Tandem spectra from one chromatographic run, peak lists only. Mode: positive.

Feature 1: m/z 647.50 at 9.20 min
major (10-100%)	647.50 645.50 644.47 335.23
minor (0-10%)	643.45 586.46 571.47 533.40 442.31 441.29 375.24 333.22 301.13 253.14 250.12 249.14 247.10 228.03

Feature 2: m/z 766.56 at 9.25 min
major (10-100%)	766.56 591.53 590.52
minor (0-10%)	764.68 763.52 752.77 695.47 679.78 624.22 592.53 566.56 506.35 472.24 426.28 419.17 349.26 313.28 253.07

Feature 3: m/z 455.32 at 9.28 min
major (10-100%)	455.32
minor (0-10%)	420.96 401.28 376.12 369.23 349.36 344.83 340.17 330.15 329.17 326.14 316.17 315.17 300.89 298.16 253.15 244.86 223.13

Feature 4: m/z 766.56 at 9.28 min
major (10-100%)	766.56 591.53 590.53
minor (0-10%)	764.51 738.00 661.59 589.49 566.82 500.40 388.25 384.50 351.21 350.19 348.31 314.65 313.28 305.17 269.17

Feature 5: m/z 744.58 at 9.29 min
major (10-100%)	741.55 727.58 569.55 568.54 552.55 551.53 550.53 533.52 454.35 324.34 306.33 244.23 226.23
minor (0-10%)	726.55 573.50 323.36 307.32 245.24

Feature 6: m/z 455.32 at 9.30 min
major (10-100%)	455.32
minor (0-10%)	453.25 414.28 413.29 389.39 378.23 353.23 343.29 330.18 329.18 316.16 315.16 312.65 309.10 301.15 300.93 296.15 254.05

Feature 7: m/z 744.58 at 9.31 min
major (10-100%)	569.54 568.54 552.54 551.54 550.53 325.34 324.34 306.33 244.24
minor (0-10%)	742.99 742.61 741.59 740.98 727.57 658.56 618.74 343.35 307.33

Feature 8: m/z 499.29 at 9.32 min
major (10-100%)	499.28 497.32 473.30 457.33 456.33 455.32 217.09
minor (0-10%)	499.43 496.46 481.33 456.72 348.92 329.18 322.87 304.88 302.86 241.10 206.08

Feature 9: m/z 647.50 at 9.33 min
major (10-100%)	647.50 645.49 335.23 333.22
minor (0-10%)	644.49 643.50 587.60 550.44 537.40 519.38 389.24 352.13 332.21 313.28 300.07 283.71 267.22 241.15

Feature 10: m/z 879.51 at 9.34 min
major (10-100%)	879.51 877.50 623.26 583.26 329.04 270.99
minor (0-10%)	879.74 871.54 857.69 585.28 584.26 456.32 455.31 450.38 449.36 441.31 339.20 330.04

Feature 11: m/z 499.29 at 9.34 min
major (10-100%)	499.28 497.40 457.33 456.33 455.32 222.92
minor (0-10%)	499.09 476.20 383.39 371.86 322.87 315.17 303.21 288.09 248.14 233.04 224.11 222.17

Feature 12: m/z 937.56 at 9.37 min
major (10-100%)	937.55 933.68 662.25 661.25 660.25 659.23 641.23 601.21 600.21 599.22 574.21 573.22 572.24 539.24 537.20 521.29 519.25 500.20

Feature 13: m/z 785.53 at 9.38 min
major (10-100%)	785.54 785.21 783.56 782.55 781.63 647.50
minor (0-10%)	783.21 782.71 689.12 655.91 623.89 614.51 612.51 539.67 511.35 487.34 471.31 374.32

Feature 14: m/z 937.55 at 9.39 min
major (10-100%)	937.58 935.60 934.65 933.66 920.55 919.54 661.24 660.25 659.24 657.27 641.24 615.25 600.23 599.22 572.23 571.22 557.23 537.22

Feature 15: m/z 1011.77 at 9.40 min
major (10-100%)	1011.77 879.48 735.56
minor (0-10%)	1009.91 1008.70 1001.22 995.94 963.86 876.93 746.19 734.28 731.26 715.23 700.54 633.40 429.14 405.26 257.14

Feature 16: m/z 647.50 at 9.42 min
major (10-100%)	647.50 645.50
minor (0-10%)	647.27 644.50 644.13 575.43 547.41 544.45 410.89 392.24 391.25 369.17 336.22 335.23 333.22 313.29 279.11 216.11

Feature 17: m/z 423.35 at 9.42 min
major (10-100%)	423.36
minor (0-10%)	423.60 421.85 421.49 421.24 387.32 380.25 375.23 363.24 361.22 359.28 348.90 327.61 275.72

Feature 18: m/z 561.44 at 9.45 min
major (10-100%)	561.41 559.50 558.48 557.46 543.44 502.31 500.37 473.32 455.31 419.20 321.21 282.18 273.16 262.09 253.12 239.13 205.05 136.11

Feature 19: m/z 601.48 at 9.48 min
major (10-100%)	497.39 456.35 455.34 367.25 338.25 337.24 295.20 193.12 177.09
minor (0-10%)	601.47 409.30 368.26 311.23 296.20 265.19 223.14 179.11 178.09

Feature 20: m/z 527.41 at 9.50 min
major (10-100%)	527.42 514.40 485.38 483.25 458.34 455.33 424.28 372.79 360.15 351.16 342.85 338.26 337.24 331.26 286.16 251.14 235.14 177.09

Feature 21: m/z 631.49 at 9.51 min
major (10-100%)	631.50 629.50 628.53 627.53 455.34 409.30 383.29 367.25 338.25 337.24 296.21 295.20 265.18 239.18 224.13 193.13 177.09 99.18

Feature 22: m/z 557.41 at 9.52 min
major (10-100%)	557.48 555.41 554.35 529.34 517.40 515.34 515.22 494.34 418.74 389.30 312.17 309.25 300.18 259.05 237.12 223.13 177.10 176.97

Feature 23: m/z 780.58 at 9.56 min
major (10-100%)	780.58 778.55 777.55 776.55 605.55 604.54
minor (0-10%)	777.38 678.76 621.75 501.39 499.40 478.34 467.38 434.29 347.20 333.26 305.17 255.12

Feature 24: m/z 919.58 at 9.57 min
major (10-100%)	919.59 915.77 870.57 787.50 677.32 642.27 641.27 607.26 602.72 592.28 591.27 584.26 579.27 576.30 560.25 559.25 551.28 531.24

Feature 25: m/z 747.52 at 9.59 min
major (10-100%)	747.52 745.62 745.58 497.32 491.28
minor (0-10%)	652.70 649.45 649.14 637.48 525.36 498.33 466.21 464.27 441.31 425.21 380.47 286.16 213.12

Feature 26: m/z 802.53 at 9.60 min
major (10-100%)	802.56 800.55 526.22 525.21 524.22 475.18 474.18 446.18 430.18
minor (0-10%)	800.74 799.61 557.12 531.33 457.17 456.17 436.18 428.16 136.12

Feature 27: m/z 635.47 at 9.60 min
major (10-100%)	635.46 633.51 632.95 632.49 631.50 617.50 614.44 570.33 432.25 429.35 387.37 384.34 380.32 368.17 335.23 295.21 268.11 215.08

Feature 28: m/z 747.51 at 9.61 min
major (10-100%)	747.52 745.55 745.21 744.58 709.38 660.96 543.47 539.79 498.30 497.32 491.28 454.34 381.25 319.15 317.23
minor (0-10%)	439.41 424.21 264.13

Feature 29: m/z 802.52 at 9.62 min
major (10-100%)	802.57 525.22 524.21 507.20 475.18 474.18 456.17 447.19
minor (0-10%)	800.54 799.66 798.92 526.22 476.17 446.19 430.19 428.18 402.19 285.17

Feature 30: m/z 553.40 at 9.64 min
major (10-100%)	553.40 550.64 314.19 313.19
minor (0-10%)	551.64 551.37 503.71 315.19 313.04 264.21 263.21 96.86

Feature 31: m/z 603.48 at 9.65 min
major (10-100%)	603.47 291.20
minor (0-10%)	601.50 600.47 599.51 561.32 532.32 347.23 326.15 313.28 309.18 293.22 292.21 284.29 257.26 239.25 238.27 164.90

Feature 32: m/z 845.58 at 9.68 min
major (10-100%)	845.58 843.58 841.73 827.57 821.08 814.32 568.27 567.27 566.26 565.26 563.23 549.27 539.28 523.28 521.26 504.25 503.26 449.24

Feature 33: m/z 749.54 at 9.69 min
major (10-100%)	749.53
minor (0-10%)	747.53 745.50 743.97 710.40 709.39 705.51 602.45 575.53 574.51 572.16 559.29 507.37 498.33 495.32 460.18 422.68 325.15

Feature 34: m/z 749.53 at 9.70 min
major (10-100%)	749.53 747.53 709.39 642.48 495.31 454.36 364.18
minor (0-10%)	746.93 746.60 735.83 710.40 706.53 676.86 644.90 607.41 583.45 574.53 290.16

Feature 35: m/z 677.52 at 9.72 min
major (10-100%)	677.52 675.96 675.47 674.64 674.48 674.02 673.51 592.06 590.63 590.49 583.56 486.42 472.42 405.17 399.11 337.20 293.16 237.11

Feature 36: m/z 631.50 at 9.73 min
major (10-100%)	631.51 629.49
minor (0-10%)	631.29 628.49 557.52 469.38 382.07 375.25 348.19 331.27 319.23 317.22 313.28 306.19 283.27 278.22 222.16 211.15

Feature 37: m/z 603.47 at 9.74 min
major (10-100%)	603.48 601.51 600.50 600.36 559.44 558.16 557.51 543.39 435.30 419.30 417.80 409.38 390.28 323.15 322.17 306.29 293.18 170.57

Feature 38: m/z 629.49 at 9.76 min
major (10-100%)	629.49
minor (0-10%)	627.51 626.48 595.42 577.40 519.39 503.32 458.22 443.22 413.18 373.24 372.23 346.24 345.33 319.23 317.22 313.28 193.13

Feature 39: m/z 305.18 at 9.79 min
major (10-100%)	305.18 212.24 203.18
minor (0-10%)	305.31 288.18 256.28 243.06 183.12 146.62 76.33

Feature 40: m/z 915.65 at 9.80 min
major (10-100%)	915.61 913.61 869.57 641.28 593.28 591.26 563.25 559.25 531.24 503.26 455.34 413.30 371.24 367.25 325.21 295.20 254.16 177.09

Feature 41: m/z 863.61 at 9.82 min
major (10-100%)	863.59 861.77 861.51 861.23 860.63 859.59 847.10 834.01 831.60 800.57 728.49 587.25 584.28 583.26 567.22 549.26 298.14 297.20

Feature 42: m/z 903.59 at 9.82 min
major (10-100%)	903.59 901.63 899.63 869.59 629.25 626.29 624.31 606.23 593.27 592.27 591.28 582.30 579.26 575.27 559.27 538.26 532.26 367.24

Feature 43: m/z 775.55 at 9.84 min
major (10-100%)	775.55 519.31 500.28
minor (0-10%)	772.90 772.03 713.68 711.62 686.59 650.50 547.37 520.30 498.34 497.33 490.30 462.17 457.11 385.31 261.23

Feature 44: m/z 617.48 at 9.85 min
major (10-100%)	617.48 615.48 614.89 596.41 588.75 559.53 541.48 529.37 505.40 474.32 461.83 457.34 433.27 361.86 350.27 349.20 305.22 293.17

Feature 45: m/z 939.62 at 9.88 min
major (10-100%)	939.83 939.62 937.61 910.33 822.90 687.58 685.57 658.28 627.27 603.19 599.53 592.23 579.89 573.32 540.75 540.23 491.24 357.26

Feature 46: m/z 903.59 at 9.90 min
major (10-100%)	903.60 901.92 901.69 886.57 869.57 857.61 835.47 625.28 624.28 623.29 607.27 606.27 605.28 593.27 592.27 591.27 538.27 537.26

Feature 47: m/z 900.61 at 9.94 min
major (10-100%)	900.58 897.81 897.61 870.60 869.58 639.65 626.31 625.29 623.28 605.24 592.28 591.27 581.31 560.26 559.25 539.26 538.26 531.24

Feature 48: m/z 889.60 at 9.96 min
major (10-100%)	889.60 887.60 887.25 885.76 884.44 869.59 846.10 801.04 611.29 610.29 609.28 592.27 591.28 578.27 560.25 550.25 536.25 531.25

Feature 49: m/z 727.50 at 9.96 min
major (10-100%)	727.53 725.67 725.52 725.02 724.83 724.50 723.52 687.45 686.46 685.46 665.66 591.41 575.44 402.28 357.17 322.25 307.21 223.15

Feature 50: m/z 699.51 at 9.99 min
major (10-100%)	699.51 697.76 697.60 696.97 696.21 670.50 669.48 632.50 631.50 619.47 595.47 584.45 389.34 385.36 345.25 300.19 166.10 150.16

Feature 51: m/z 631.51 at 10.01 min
major (10-100%)	631.50 319.24
minor (0-10%)	629.53 628.56 627.64 617.50 613.25 543.48 441.36 375.26 362.21 351.22 337.24 320.22 320.15 313.30 241.14 240.12

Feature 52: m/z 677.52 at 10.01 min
major (10-100%)	677.52
minor (0-10%)	675.54 674.64 673.62 648.45 630.53 592.28 591.50 590.48 574.50 435.29 431.66 393.25 362.26 349.27 348.26 278.22 266.22

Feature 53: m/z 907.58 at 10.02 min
major (10-100%)	905.58 904.59 903.58 837.50 631.26 630.27 629.27 625.29 611.26 609.25 597.27 593.27 584.28 581.26 579.23 538.27 533.22 503.24

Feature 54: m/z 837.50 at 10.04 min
major (10-100%)	837.50 835.50 834.64 816.05 800.18 770.54 770.17 726.15 591.46 584.26 583.27 582.26 581.24 557.26 539.23 521.22 339.69 317.18

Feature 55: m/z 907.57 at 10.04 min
major (10-100%)	907.81 907.59 905.61 904.60 903.59 886.58 837.50 728.52 630.28 629.27 625.29 607.25 586.27 581.23 580.25 579.24 565.26 538.27

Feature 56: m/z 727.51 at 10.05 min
major (10-100%)	727.68 727.50 727.18 725.61 723.51 695.20 686.46 685.45 625.51 614.53 599.45 431.42 371.07
minor (0-10%)	629.55 489.41 367.25 301.08 252.02

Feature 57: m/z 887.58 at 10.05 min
major (10-100%)	887.75 887.57 885.75 885.57 884.62 883.79 870.55 857.61 800.43 695.68 611.29 610.27 609.28 592.26 591.27 550.27 548.23 531.25

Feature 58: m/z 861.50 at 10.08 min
major (10-100%)	861.49 859.67 841.51 838.35 778.61 638.88 633.52 610.30 587.24 585.33 583.27 549.26 517.28 487.36 484.20 386.17 356.18 309.21

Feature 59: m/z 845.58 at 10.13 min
major (10-100%)	845.58 841.75 828.56 827.56 568.27 567.27 566.27 565.26 550.27 549.26 540.28 539.28 524.29 523.28 477.28 449.25
minor (0-10%)	832.58 571.25

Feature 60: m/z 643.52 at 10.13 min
major (10-100%)	643.57 641.90 641.70 641.57 498.40 497.40 409.29 338.25 337.24 265.18 209.16 203.11 193.12 177.09
minor (0-10%)	599.48 491.96 401.27 353.28

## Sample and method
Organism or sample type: Cyanobacteria
MS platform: microTOF LC
Preparation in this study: Crude extracts and 75% and 100% MeOH fractions after C8 chromatography; analysed by LC-MS on a microTOF LC instrument.
Run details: material: culture extract; method: microTOF LC; setting: freshwater
Project: Freshwater Cyanobacteria Crudes and Fractions University of Hawaii at Manoa
MassIVE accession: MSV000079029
